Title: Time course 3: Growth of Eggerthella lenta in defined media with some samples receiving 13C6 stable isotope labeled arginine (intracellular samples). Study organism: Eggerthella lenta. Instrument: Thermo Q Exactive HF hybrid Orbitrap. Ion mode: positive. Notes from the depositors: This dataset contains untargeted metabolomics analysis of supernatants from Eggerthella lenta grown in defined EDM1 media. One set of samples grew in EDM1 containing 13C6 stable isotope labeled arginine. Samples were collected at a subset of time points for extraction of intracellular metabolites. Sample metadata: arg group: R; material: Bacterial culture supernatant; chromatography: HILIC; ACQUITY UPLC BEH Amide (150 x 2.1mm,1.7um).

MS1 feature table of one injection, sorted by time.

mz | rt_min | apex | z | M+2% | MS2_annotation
145.1701 | 1.04 | 1.6e7 | 1 | - |
210.1968 | 1.04 | 1.2e7 | 1 | - |
116.1071 | 1.04 | 1.2e7 | 1 | - |
100.1122 | 1.04 | 6.1e6 | - | - |
117.1388 | 1.04 | 3.7e6 | - | - |
114.0915 | 1.04 | 3.3e6 | - | - |
182.1655 | 1.04 | 3.0e6 | - | - |
96.0809 | 1.04 | 2.4e6 | - | - |
159.1495 | 1.04 | 1.8e6 | - | - |
144.1385 | 1.04 | 1.5e6 | - | - |
213.1966 | 1.04 | 1.1e6 | - | - |
158.1654 | 1.04 | 1.1e6 | - | - |
143.1545 | 1.04 | 1.0e6 | - | - |
212.1650 | 1.04 | 8.4e5 | - | - |
526.4322 | 1.05 | 7.9e6 | 1 | - |
512.4163 | 1.05 | 5.0e6 | - | - |
399.3950 | 1.05 | 2.8e6 | - | - |
584.4740 | 1.05 | 2.6e6 | - | - |
336.3264 | 1.05 | 2.6e6 | - | - |
540.4478 | 1.05 | 2.4e6 | - | - |
140.9619 | 1.05 | 2.2e6 | - | - |
276.1810 | 1.05 | 1.5e6 | - | - |
482.4060 | 1.05 | 1.5e6 | - | - |
468.3901 | 1.05 | 1.2e6 | - | - |
199.9756 | 1.05 | 8.5e5 | - | - |
460.2700 | 1.06 | 1.4e8 | 1 | 5 | C26H38NO6+
141.9588 | 1.06 | 8.9e7 | 1 | 3 |
144.9823 | 1.06 | 5.7e7 | 1 | 44 |
287.8891 | 1.06 | 2.2e7 | 1 | 10 |
97.9689 | 1.06 | 2.1e7 | 1 | 1 |
415.2120 | 1.06 | 1.8e7 | 1 | 3 |
159.9694 | 1.06 | 9.1e6 | - | - |
103.9557 | 1.06 | 9.1e6 | - | - |
113.9638 | 1.06 | 7.4e6 | 1 | - |
488.3013 | 1.06 | 7.1e6 | - | - |
570.4583 | 1.06 | 6.6e6 | 1 | - |
139.9635 | 1.06 | 5.6e6 | 1 | 11 |
105.9539 | 1.06 | 4.3e6 | - | - |
150.0915 | 1.06 | 4.3e6 | - | - |
163.1331 | 1.06 | 3.7e6 | 1 | - |
121.9663 | 1.06 | 3.3e6 | - | - |
305.8996 | 1.06 | 3.0e6 | 1 | - |
285.8938 | 1.06 | 2.8e6 | - | - |
100.0758 | 1.06 | 2.6e6 | - | - |
119.0857 | 1.06 | 2.3e6 | - | - |
214.0803 | 1.06 | 1.9e6 | - | - |
433.8195 | 1.06 | 1.8e6 | - | - |
142.9592 | 1.06 | 1.7e6 | - | - |
72.9372 | 1.06 | 1.6e6 | - | - |
115.0656 | 1.06 | 1.6e6 | - | - |
95.9735 | 1.06 | 1.5e6 | - | - |
318.7925 | 1.06 | 1.4e6 | - | - |
123.9645 | 1.06 | 1.4e6 | - | - |
131.9619 | 1.06 | 1.3e6 | - | - |
264.8732 | 1.06 | 1.3e6 | - | - |
392.7927 | 1.06 | 1.2e6 | 1 | - |
145.9545 | 1.06 | 1.2e6 | - | - |
359.8190 | 1.06 | 1.2e6 | - | - |
115.0682 | 1.06 | 1.0e6 | - | - |
286.8919 | 1.06 | 1.0e6 | - | - |
98.9614 | 1.06 | 9.9e5 | - | - |
355.0414 | 1.06 | 9.0e5 | - | - |
538.7234 | 1.06 | 8.4e5 | - | - |
100.9321 | 1.06 | 8.3e5 | - | - |
330.9158 | 1.06 | 8.2e5 | - | - |
364.7979 | 1.06 | 7.9e5 | - | - |
281.1385 | 1.06 | 7.9e5 | - | - |
432.2386 | 1.07 | 4.0e7 | 1 | 4 |
279.0936 | 1.07 | 2.3e7 | 1 | - |
228.1961 | 1.07 | 7.0e6 | 1 | - |
614.4843 | 1.07 | 5.2e6 | 1 | - |
556.4426 | 1.07 | 3.6e6 | 1 | - |
273.2538 | 1.07 | 3.1e6 | - | - |
628.4999 | 1.07 | 1.8e6 | - | - |
352.1826 | 1.07 | 1.6e6 | - | - |
199.1333 | 1.07 | 7.6e5 | - | - |
404.2071 | 1.08 | 3.9e6 | - | - |
387.1804 | 1.08 | 2.3e6 | - | - |
600.4686 | 1.08 | 2.3e6 | - | - |
171.1493 | 1.08 | 2.0e6 | - | - |
336.2383 | 1.08 | 2.0e6 | - | - |
308.2070 | 1.08 | 1.8e6 | - | - |
658.5108 | 1.09 | 2.4e6 | 1 | - |
644.4951 | 1.09 | 1.8e6 | - | - |
214.1802 | 1.09 | 1.1e6 | - | - |
219.1874 | 1.10 | 2.5e7 | 1 | - |
152.1072 | 1.10 | 4.5e6 | 1 | - |
702.5370 | 1.10 | 1.3e6 | - | - |
309.2274 | 1.10 | 1.1e6 | - | - |
292.2765 | 1.10 | 1.1e6 | - | - |
688.5214 | 1.10 | 9.6e5 | - | - |
341.2803 | 1.11 | 1.3e7 | 1 | - | CUDA (internal standard), C19H36N2O3 [M+H]+
251.1856 | 1.11 | 1.1e7 | 1 | - |
296.2435 | 1.11 | 1.8e6 | - | - |
352.2333 | 1.11 | 1.3e6 | - | - |
123.0806 | 1.11 | 1.0e6 | - | - |
352.3214 | 1.11 | 9.2e5 | - | - |
307.2481 | 1.11 | 8.9e5 | - | - |
386.3269 | 1.11 | 8.5e5 | - | - |
186.1492 | 1.11 | 8.0e5 | - | - |
